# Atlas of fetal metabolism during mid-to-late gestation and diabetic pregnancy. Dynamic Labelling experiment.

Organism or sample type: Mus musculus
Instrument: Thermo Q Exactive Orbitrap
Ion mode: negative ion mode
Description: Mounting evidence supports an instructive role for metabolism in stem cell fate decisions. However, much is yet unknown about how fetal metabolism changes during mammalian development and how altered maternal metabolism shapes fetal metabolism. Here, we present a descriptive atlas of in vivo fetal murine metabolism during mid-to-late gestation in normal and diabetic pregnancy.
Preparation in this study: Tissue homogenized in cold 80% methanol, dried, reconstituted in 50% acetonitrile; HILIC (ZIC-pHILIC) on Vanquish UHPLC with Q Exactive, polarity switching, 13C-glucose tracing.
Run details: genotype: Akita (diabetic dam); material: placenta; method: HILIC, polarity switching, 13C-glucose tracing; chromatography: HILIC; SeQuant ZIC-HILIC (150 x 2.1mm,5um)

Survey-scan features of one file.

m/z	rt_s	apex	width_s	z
246.0986	1219	1.3e4	62	-
74.9894	1223	1.6e4	834	-
273.8823	1223	1.4e4	29	-
360.8871	1223	1.1e4	55	-
210.0770	1226	1.8e4	444	-
169.0506	1226	1.4e4	81	-
498.7989	1226	1.3e4	23	-
167.0524	1226	1.2e4	33	-
385.8592	1226	1.1e4	26	-
231.0874	1229	1.4e4	32	-
206.0559	1229	1.3e4	33	-
157.0604	1229	1.3e4	49	-
107.0365	1229	1.2e4	32	-
174.0771	1232	1.5e4	238	-
312.9125	1232	1.3e4	29	-
210.9304	1235	2.2e4	87	-
94.9823	1235	2.2e4	49	-
256.9148	1235	1.9e4	463	-
332.9077	1235	1.8e4	307	-
240.0877	1239	1.5e4	23	-
199.1327	1239	1.4e4	20	-
414.8565	1242	1.4e4	114	-
377.8408	1245	1.6e4	42	-
233.0670	1245	1.3e4	72	-
149.0593	1245	1.3e4	23	-
208.9334	1248	4.8e4	104	-
216.9332	1248	1.3e4	32	-
156.9551	1252	2.3e4	81	-
170.0808	1252	2.3e4	720	-
410.8841	1252	1.9e4	280	-
547.9536	1252	1.5e4	55	-
76.9810	1255	2.4e4	350	-
194.9634	1255	1.9e4	294	-
447.9946	1255	1.5e4	254	-
230.1036	1255	1.5e4	94	-
290.0283	1255	1.4e4	65	-
97.0281	1255	1.2e4	52	-
366.8496	1258	1.8e4	75	-
288.0694	1258	1.7e4	271	-
286.9110	1261	2.1e4	91	-
137.0707	1261	1.4e4	29	-
276.9430	1261	1.4e4	26	-
204.0515	1261	1.4e4	36	-
277.9237	1268	1.4e4	68	-
141.0543	1268	1.3e4	317	-
158.0709	1271	1.7e4	209	-
370.8921	1274	2.9e4	297	-
255.0991	1274	1.3e4	23	-
276.9255	1278	1.5e4	139	-
437.8257	1278	1.4e4	61	-
96.9959	1281	2.5e4	327	-
143.0345	1281	1.5e4	29	-
198.9655	1284	1.6e4	320	-
662.8264	1284	1.4e4	42	-
242.1031	1287	1.7e4	380	-
389.8901	1287	1.5e4	39	-
92.0320	1287	1.5e4	26	-
240.0877	1287	1.4e4	39	-
241.0834	1287	1.4e4	110	-
146.0539	1287	1.3e4	43	-
88.0026	1287	1.2e4	26	-
270.8925	1290	1.9e4	346	-
126.9036	1290	1.6e4	72	-
136.9900	1294	3.4e4	304	-
233.9356	1294	1.7e4	376	-
152.9849	1294	1.6e4	188	-
184.0715	1294	1.4e4	55	-
184.9666	1294	1.4e4	91	-
122.0426	1294	1.4e4	32	-
174.9658	1297	1.7e4	340	-
200.0928	1297	1.5e4	287	-
235.0826	1297	1.4e4	36	-
93.0444	1297	1.4e4	59	-
139.0611	1297	1.2e4	23	-
154.9707	1300	1.0e5	287	-
432.8543	1300	1.6e4	91	-
232.9483	1303	3.7e4	281	-
94.0076	1303	2.6e4	251	-
173.9685	1303	2.5e4	367	-
216.0515	1303	1.4e4	26	-
114.0546	1307	1.4e4	75	-
392.8745	1310	2.2e4	313	-
71.0124	1310	1.5e4	13	-
103.0022	1310	1.5e4	50	-
143.0347	1310	1.4e4	29	-
297.2423	1310	1.4e4	37	-
103.0287	1310	1.2e4	26	-
492.8338	1313	2.6e4	304	-
231.0875	1313	1.8e4	42	-
126.0376	1317	1.5e4	13	-
269.2477	1317	1.4e4	49	-
366.8499	1320	1.5e4	46	-
240.1424	1330	2.0e4	304	-
94.9947	1330	1.4e4	46	-
174.0771	1333	1.6e4	60	-
520.8073	1333	1.5e4	46	-
294.9106	1336	7.2e4	444	-
414.8563	1336	1.3e4	36	-
376.8590	1340	1.1e5	507	1
276.9001	1340	5.2e4	427	-
94.9884	1340	1.6e4	320	-
294.9227	1340	1.5e4	27	-
100.0026	1343	8.2e4	157	-
316.8921	1343	6.1e4	40	-
416.8520	1343	4.2e4	30	-
498.7987	1343	1.9e4	23	-
183.1013	1343	1.2e4	40	-
482.8227	1346	4.5e4	27	-
156.9551	1346	2.1e4	43	-
382.8638	1350	5.4e4	27	-
343.8690	1350	3.4e4	20	-
363.8653	1350	2.5e4	17	-
588.7866	1350	2.4e4	20	-
342.8714	1350	2.4e4	30	-
234.9561	1350	1.5e4	20	-
448.8353	1353	3.5e4	20	-
355.8773	1353	2.9e4	30	-
120.9950	1353	2.8e4	33	-
396.8509	1353	1.7e4	13	-
100.0025	1356	9.1e4	27	-
406.8794	1356	3.1e4	16	-
488.8271	1356	2.8e4	20	-
94.9824	1356	2.1e4	23	-
119.0350	1356	1.7e4	63	-
230.1036	1356	1.5e4	20	-
184.0714	1356	1.5e4	16	-
169.0605	1360	2.4e4	174	-
391.8654	1360	2.2e4	13	-
434.8531	1360	2.0e4	13	-
183.9662	1360	1.6e4	50	-
204.0514	1360	1.6e4	85	-
134.9841	1363	1.4e5	60	-
182.0558	1363	4.6e4	141	-
139.0134	1363	3.9e4	122	-
141.0655	1363	3.9e4	216	-
129.0291	1363	3.6e4	141	-
232.0829	1363	3.4e4	177	-
89.0131	1363	2.5e4	131	-
99.0186	1366	1.9e5	170	-
118.0396	1366	1.8e5	275	-
152.0451	1366	1.7e5	141	-
124.0501	1366	1.7e5	187	-
146.0345	1366	1.6e5	170	-
97.0393	1366	1.6e5	180	-
133.0393	1366	1.4e5	183	-
138.0294	1366	1.4e5	131	-
166.0606	1366	1.3e5	200	-
160.0502	1366	1.3e5	222	-
161.0455	1366	1.3e5	141	-
140.0451	1366	1.2e5	144	-
189.0768	1366	9.9e4	298	-
135.0185	1366	9.6e4	125	-
93.0080	1366	8.8e4	112	-
202.0722	1366	8.4e4	219	-
179.0561	1366	8.0e4	180	-
135.0298	1366	7.6e4	118	-
177.0768	1366	7.4e4	261	-
94.0284	1366	6.7e4	193	-
85.0029	1366	6.6e4	76	-
154.0607	1366	6.5e4	177	-
126.0294	1366	6.5e4	167	-
168.0401	1366	5.9e4	122	-
158.0345	1366	5.9e4	99	-
203.0562	1366	5.6e4	180	-
115.0498	1366	5.5e4	183	-
201.0768	1366	5.5e4	278	-
137.0453	1366	5.2e4	164	-
147.0299	1366	5.0e4	118	-
132.0189	1366	4.7e4	187	-
190.0609	1366	4.4e4	167	-
189.0406	1366	4.3e4	125	-
143.0448	1366	4.3e4	125	-
112.0026	1366	4.3e4	135	-
116.0339	1366	4.1e4	242	-
217.0719	1366	4.1e4	164	-
72.9917	1366	3.4e4	115	-
104.0240	1366	3.2e4	174	-
165.0291	1366	3.1e4	92	-
478.8560	1366	3.1e4	47	-
230.0672	1366	3.0e4	164	-
207.0875	1366	2.8e4	196	-
154.0243	1366	2.7e4	79	-
188.0453	1366	2.6e4	157	-
195.0510	1366	2.4e4	163	-
158.0457	1366	2.2e4	193	-
147.0185	1366	2.1e4	137	-
161.0343	1366	1.9e4	96	-
164.0451	1370	1.8e5	144	-
150.0294	1370	1.6e5	128	-
114.0182	1370	1.4e5	177	-
139.0498	1370	1.3e5	167	-
771.7399	1370	1.3e5	23	-
187.0612	1370	1.2e5	219	-
110.0233	1370	1.2e5	180	-
738.7544	1370	1.1e5	20	-
141.0291	1370	1.0e5	141	-
120.0188	1370	9.5e4	122	-
151.0498	1370	9.5e4	164	-
112.0389	1370	8.8e4	212	-
791.7367	1370	8.7e4	17	-
205.0719	1370	8.5e4	177	-
149.0342	1370	8.1e4	138	-
193.0718	1370	6.5e4	200	-
153.0291	1370	6.4e4	122	-
453.8484	1370	5.2e4	30	-
124.0389	1370	5.1e4	105	-
126.0182	1370	4.9e4	102	-
401.3683	1370	4.6e4	23	-
122.9612	1370	4.4e4	30	-
180.0765	1370	3.9e4	222	-
200.0565	1370	3.8e4	125	-
87.0550	1370	3.7e4	170	-
207.0511	1370	3.6e4	128	-
526.8262	1370	3.6e4	17	-
172.0503	1370	3.5e4	187	-
124.0137	1370	3.3e4	102	-
135.0662	1370	3.1e4	361	-
166.0245	1370	3.1e4	83	-
221.0668	1370	3.0e4	118	-
117.0443	1370	2.9e4	95	-
153.0655	1370	2.9e4	177	-
215.0558	1370	2.6e4	271	-
154.0495	1370	2.2e4	199	-
201.0406	1370	1.8e4	63	-
123.0549	1373	1.8e5	226	-
96.9760	1373	1.8e5	926	-
559.8119	1373	1.7e5	20	-
175.0612	1373	1.6e5	222	-
80.9638	1373	1.5e5	226	-
133.0505	1373	1.4e5	255	-
579.8081	1373	1.3e5	20	1
149.0454	1373	1.3e5	183	-
127.0498	1373	1.3e5	183	-
173.0455	1373	1.2e5	170	-
81.0444	1373	1.2e5	212	-
162.0658	1373	1.2e5	275	-
75.0073	1373	1.1e5	141	-
844.7188	1373	1.1e5	14	-
191.0561	1373	1.0e5	131	-
178.0608	1373	1.0e5	180	-
877.7046	1373	9.9e4	14	-
100.0002	1373	9.3e4	26	-
116.0240	1373	9.2e4	206	-
176.0452	1373	9.0e4	141	-
162.9507	1373	9.0e4	14	-
897.7009	1373	8.1e4	23	-
135.0549	1373	8.0e4	252	-
138.0658	1373	7.9e4	193	-
162.0295	1373	7.9e4	102	-
144.0553	1373	7.1e4	226	-
111.0549	1373	7.1e4	209	-
177.9457	1373	7.0e4	14	-
228.9189	1373	6.8e4	34	-
76.9866	1373	6.4e4	96	-
155.0447	1373	6.4e4	141	-
227.9467	1373	6.2e4	41	-
180.0401	1373	6.2e4	115	-
174.0659	1373	5.9e4	258	-
177.0404	1373	5.7e4	144	-
188.0565	1373	5.6e4	128	-
214.0724	1373	5.5e4	219	-
908.7001	1373	5.4e4	14	-
199.0612	1373	5.1e4	144	-
159.0298	1373	5.1e4	47	-
243.9180	1373	5.1e4	14	-
172.0614	1373	5.0e4	219	-
204.9693	1373	5.0e4	20	-
127.0134	1373	4.9e4	125	-
94.0032	1373	4.7e4	102	-
216.0879	1373	4.7e4	265	-
802.7338	1373	4.3e4	14	-
79.0288	1373	4.3e4	122	-
218.0672	1373	4.2e4	118	-
348.3863	1373	4.2e4	33	2
789.4007	1373	4.0e4	14	-
84.0077	1373	4.0e4	131	-
248.0785	1373	4.0e4	26	-
151.0610	1373	3.9e4	209	-
613.2961	1373	3.4e4	17	-
362.8898	1373	3.4e4	30	-
412.8842	1373	3.4e4	47	-
219.0875	1373	3.2e4	125	-
438.8634	1373	3.1e4	27	-
85.0393	1373	3.1e4	122	-
192.0766	1373	3.1e4	128	-
633.2921	1373	3.0e4	17	-
163.0499	1373	2.8e4	161	-
244.0830	1373	2.7e4	138	-
147.0549	1373	2.7e4	219	-
206.0558	1373	2.7e4	40	-
124.0007	1373	2.7e4	77	-
115.0135	1373	2.6e4	151	-
123.0297	1373	2.6e4	125	-
560.3133	1373	2.6e4	14	-
226.0722	1373	2.4e4	180	-
346.9128	1373	2.4e4	57	-
165.0655	1373	1.9e4	180	-
130.0396	1376	1.9e5	291	-
266.9282	1376	1.6e5	50	-
131.0350	1376	1.5e5	284	-
200.9561	1376	1.5e5	50	-
211.9516	1376	1.5e5	48	-
121.0505	1376	1.5e5	377	-
72.0077	1376	1.4e5	164	-
272.9208	1376	1.3e5	48	-
306.9206	1376	1.2e5	50	-
240.9487	1376	1.2e5	47	-
157.0506	1376	1.2e5	284	-
171.0662	1376	1.2e5	373	-
246.9414	1376	1.2e5	20	-
253.9261	1376	1.1e5	249	-
293.9187	1376	1.1e5	20	-
159.0662	1376	1.1e5	304	-
359.8900	1376	8.5e4	51	-
147.0662	1376	8.5e4	275	-
256.9258	1376	8.5e4	37	-
372.8919	1376	8.3e4	54	-
82.0396	1376	7.9e4	212	-
187.9539	1376	7.9e4	51	-
82.9732	1376	7.7e4	37	-
100.0390	1376	7.1e4	180	-
190.9536	1376	6.9e4	17	-
146.0709	1376	6.6e4	255	-
98.0345	1376	6.2e4	144	-
108.0553	1376	6.2e4	226	-
280.9413	1376	5.5e4	33	-
270.9415	1376	5.5e4	20	-
190.0721	1376	5.2e4	245	-
90.0083	1376	5.0e4	53	-
296.9182	1376	4.8e4	17	-
198.0772	1376	4.6e4	193	-
186.0772	1376	4.2e4	406	-
118.0032	1376	4.1e4	26	-
173.0818	1376	3.6e4	320	-
142.0396	1376	3.3e4	222	-
332.8996	1376	3.0e4	64	-
134.0709	1376	2.9e4	271	-
96.0553	1376	2.9e4	297	-
178.9326	1376	2.7e4	54	-
191.0925	1376	2.6e4	291	-
165.0767	1376	2.5e4	284	-
119.0600	1376	2.5e4	183	-
210.0773	1376	2.5e4	23	-
156.0552	1376	2.5e4	320	-
99.0073	1376	2.4e4	118	-
163.9926	1376	2.1e4	44	-
122.0709	1376	2.1e4	99	-
212.0926	1376	1.9e4	423	-
269.2476	1380	1.7e5	10	-
77.9681	1380	1.6e5	17	-
305.2144	1380	1.5e5	10	-
241.2161	1380	1.3e5	17	-
232.9235	1380	9.3e4	13	-
297.2423	1380	8.6e4	13	-
272.0178	1380	8.3e4	20	-
299.2581	1380	6.9e4	10	-
384.8743	1380	6.1e4	33	-
271.2269	1380	4.4e4	10	-
340.9076	1380	4.2e4	46	-
270.9783	1380	1.7e4	82	-
176.9403	1383	1.9e5	17	-
377.9814	1383	1.8e5	23	-
170.1172	1383	1.7e5	20	-
226.1800	1383	1.6e5	13	-
292.1909	1383	1.6e5	13	-
234.9436	1383	1.4e5	17	-
220.1456	1383	1.4e5	17	-
221.1535	1383	1.4e5	13	-
417.9738	1383	1.2e5	20	-
94.9760	1383	1.2e5	17	-
78.9654	1383	1.1e5	17	-
109.9405	1383	1.1e5	13	-
290.0282	1383	1.0e5	34	-
139.9366	1383	7.3e4	13	-
434.8535	1383	7.2e4	13	-
381.2015	1383	6.9e4	13	-
260.1282	1383	6.6e4	13	-
300.9154	1383	6.5e4	23	-
186.1122	1383	6.5e4	13	-
483.9452	1383	6.4e4	34	-
116.9604	1383	6.3e4	17	-
216.9331	1383	5.5e4	20	-
540.8175	1383	5.4e4	30	-
351.8885	1383	4.7e4	20	-
98.9505	1383	4.6e4	13	-
111.9360	1383	4.6e4	13	-
235.1803	1386	1.6e5	16	-
114.9348	1386	1.4e5	23	-
331.2662	1386	1.1e5	20	-
133.0644	1386	8.7e4	13	-
116.9330	1386	6.5e4	20	-
280.2637	1386	4.1e4	13	-
306.9715	1386	3.6e4	10	-
78.9576	1386	2.3e4	41	-
108.0204	1389	3.5e4	20	-
163.0386	1389	1.5e4	13	-
163.1113	1393	9.7e4	14	-
686.2735	1393	1.8e4	17	-
183.0799	1396	2.4e4	14	-
802.7349	1396	1.9e4	28	-
